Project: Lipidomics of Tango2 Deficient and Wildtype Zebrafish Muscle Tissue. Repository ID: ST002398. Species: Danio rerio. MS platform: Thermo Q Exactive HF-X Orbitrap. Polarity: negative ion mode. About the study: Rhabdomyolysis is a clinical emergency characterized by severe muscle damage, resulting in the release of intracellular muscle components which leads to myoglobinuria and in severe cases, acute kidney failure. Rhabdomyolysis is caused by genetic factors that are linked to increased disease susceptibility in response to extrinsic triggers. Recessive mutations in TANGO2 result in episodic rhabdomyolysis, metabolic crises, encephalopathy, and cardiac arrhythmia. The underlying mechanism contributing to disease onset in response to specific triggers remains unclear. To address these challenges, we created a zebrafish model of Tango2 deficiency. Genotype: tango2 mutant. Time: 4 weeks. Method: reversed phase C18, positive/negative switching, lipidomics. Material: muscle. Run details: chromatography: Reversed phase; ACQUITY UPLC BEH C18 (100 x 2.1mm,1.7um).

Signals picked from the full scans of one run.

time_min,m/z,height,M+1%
1.48,271.1919,7.1e5,-
1.48,269.1221,5.3e5,-
1.48,227.1653,3.9e5,-
1.48,374.2453,3.5e5,-
1.48,301.2023,3.4e5,-
1.48,585.3660,3.1e5,-
1.48,283.1376,2.7e5,-
1.48,481.0096,2.1e5,-
1.50,297.2072,5.1e5,-
1.50,385.2601,5.1e5,-
1.50,455.3024,4.1e5,-
1.50,863.6105,4.0e5,-
1.50,329.2337,3.5e5,-
1.50,669.0524,3.2e5,-
1.50,332.9971,2.7e5,-
1.50,861.6165,2.5e5,-
1.50,440.9970,2.4e5,-
1.52,283.1921,9.9e5,24
1.52,257.1761,5.9e5,-
1.52,355.2494,4.0e5,-
1.52,469.3179,2.4e5,-
1.55,342.1750,9.1e5,-
1.55,1365.9818,2.2e5,-
1.57,532.2701,6.6e5,-
1.57,465.3231,6.1e5,-
1.57,355.1684,5.7e5,-
1.57,312.2262,3.0e5,-
1.57,371.2813,2.7e5,-
1.57,344.1908,2.3e5,-
1.59,331.1139,3.9e5,-
1.59,485.2189,2.4e5,-
1.62,447.3125,6.8e5,-
1.64,431.1848,2.2e6,23
1.64,255.1970,1.4e6,-
1.64,499.1731,9.4e5,24
1.64,313.2389,7.8e5,-
1.64,591.2599,6.5e5,-
1.64,534.2849,6.1e5,-
1.64,295.2279,5.2e5,-
1.64,381.2653,4.2e5,-
1.64,385.1792,4.1e5,-
1.64,483.3338,3.5e5,-
1.64,919.1682,2.6e5,-
1.64,501.3441,2.5e5,-
1.67,421.1562,1.6e6,19
1.67,311.2235,1.2e6,-
1.67,474.2636,6.6e5,-
1.67,606.0764,6.4e5,-
1.67,439.1898,5.1e5,-
1.67,231.0639,4.1e5,-
1.67,341.0032,3.4e5,-
1.67,796.0855,3.1e5,-
1.67,371.2446,2.2e5,-
1.69,503.2437,3.1e5,-
1.69,906.1914,3.0e5,-
1.69,541.3765,2.6e5,-
1.71,382.2063,3.7e5,-
1.71,612.0404,3.2e5,-
1.71,669.3645,2.8e5,-
1.71,555.3553,2.1e5,-
1.74,562.3067,1.3e6,20
1.74,476.2656,3.7e5,-
1.74,539.3601,3.4e5,-
1.74,921.1724,3.4e5,-
1.74,413.2916,2.8e5,-
1.74,628.2889,2.5e5,-
1.76,459.2317,2.6e6,31
1.76,285.2077,1.3e6,21
1.76,309.2439,2.7e5,-
1.76,323.1690,2.7e5,-
1.76,420.9904,2.3e5,-
1.78,550.2724,3.9e5,-
1.78,540.0377,2.9e5,-
1.78,431.0124,2.7e5,-
1.81,297.1536,2.7e6,20
1.81,218.8985,1.2e6,-
1.81,863.5538,7.8e5,-
1.81,369.2650,6.4e5,-
1.81,516.2376,5.7e5,-
1.81,439.3072,5.5e5,-
1.81,343.2493,3.8e5,-
1.81,780.4525,3.7e5,-
1.81,839.0903,3.1e5,-
1.81,475.2263,3.1e5,-
1.81,501.0165,2.8e5,-
1.81,604.3273,2.5e5,-
1.83,481.2030,1.7e6,34
1.83,325.2391,1.3e6,23
1.83,279.1639,8.8e5,-
1.83,269.2124,6.2e5,-
1.83,548.3013,5.1e5,-
1.83,987.5521,4.5e5,-
1.83,457.3179,3.0e5,-
1.83,267.1970,2.8e5,-
1.83,320.9966,2.4e5,-
1.85,339.2543,5.8e5,-
1.85,529.2589,5.6e5,-
1.85,409.2966,5.5e5,-
1.85,1013.5695,4.8e5,45
1.85,488.2798,3.6e5,-
1.88,862.6117,1.1e6,39
1.88,467.3385,4.3e5,-
1.88,1077.6212,3.3e5,-
1.88,511.3647,3.2e5,-
1.88,327.1905,2.9e5,-
1.88,283.2283,2.4e5,-
1.90,299.2231,7.3e5,-
1.90,499.3648,4.9e5,-
1.90,357.2652,4.8e5,-
1.90,819.0809,4.4e5,-
1.90,411.0060,3.6e5,-
1.90,554.2850,3.4e5,-
1.90,476.2805,3.3e5,-
1.90,864.5180,3.3e5,-
1.90,395.2808,3.2e5,-
1.90,453.3228,2.7e5,-
1.92,478.2009,3.1e6,25
1.92,312.1728,1.6e6,-
1.92,989.5685,7.1e5,-
1.92,427.3072,5.1e5,-
1.92,589.3253,4.4e5,-
1.92,455.3387,4.0e5,-
1.92,906.1912,3.3e5,-
1.92,317.2125,2.3e5,-
1.94,384.2223,1.8e6,30
1.94,383.2813,1.4e6,32
1.94,671.3811,7.3e5,-
1.94,536.3010,6.5e5,-
1.94,606.3436,4.6e5,-
1.94,408.2223,4.4e5,-
1.94,846.0818,4.4e5,-
1.94,541.3758,4.2e5,-
1.94,313.1648,4.1e5,-
1.94,281.2124,4.1e5,-
1.94,485.3496,3.8e5,-
1.94,609.0343,3.5e5,-
1.94,628.0438,3.1e5,-
1.94,206.9726,2.6e5,-
1.97,1665.9640,5.1e5,-
1.97,371.2807,3.8e5,-
1.97,630.3438,3.5e5,-
1.97,461.0031,3.5e5,-
1.97,631.3473,3.2e5,-
1.99,842.5048,7.2e5,43
1.99,576.2882,4.6e5,-
1.99,866.5055,3.6e5,-
1.99,851.1066,3.6e5,-
1.99,527.2431,3.6e5,-
1.99,473.2830,3.3e5,-
1.99,218.9083,2.8e5,-
2.01,1103.6360,2.4e6,48
2.01,1016.5870,1.1e6,-
2.01,1127.6368,7.3e5,65
2.01,487.2631,7.2e5,-
2.01,271.2282,4.8e5,-
2.01,1620.9531,4.5e5,-
2.01,497.3498,4.3e5,-
2.01,672.3843,3.3e5,-
2.01,562.5611,3.2e5,-
2.01,223.0283,3.1e5,-
2.03,309.1749,2.3e6,27
2.03,1039.5840,5.0e5,-
2.03,481.3546,4.4e5,-
2.03,566.2520,3.8e5,-
2.06,542.2526,7.3e5,41
2.06,503.2424,6.2e5,-
2.06,479.2576,5.0e5,-
2.06,630.3044,4.5e5,-
2.06,431.0123,3.3e5,-
2.06,451.0185,3.0e5,-
2.06,669.0530,2.7e5,-
2.08,991.5832,2.5e6,52
2.08,1079.6354,2.2e6,61
2.08,1015.5831,1.9e6,-
2.08,518.2535,7.1e5,-
2.08,441.3227,6.2e5,-
2.08,524.3001,6.1e5,-
2.08,397.2966,5.1e5,-
2.08,828.4890,5.1e5,-
2.08,862.5380,3.1e5,-
2.08,509.3855,3.1e5,-
2.08,579.3071,2.7e5,-
2.10,555.2742,2.6e6,42
2.10,1129.6510,2.3e6,81
2.10,863.5254,1.2e6,31
2.10,355.2859,9.2e5,-
2.10,337.2752,7.3e5,-
2.10,365.2700,4.5e5,-
2.10,242.0800,3.5e5,-
2.12,297.2441,2.3e6,-
2.12,433.2154,6.7e5,-
2.12,553.2602,6.3e5,-
2.12,434.2378,4.3e5,-
2.12,360.2220,3.3e5,-
2.14,353.2704,1.3e6,24
2.14,1065.6005,9.2e5,80
2.14,421.2271,8.1e5,-
2.14,481.2578,6.1e5,-
2.14,464.2793,4.6e5,-
2.14,823.0764,4.2e5,-
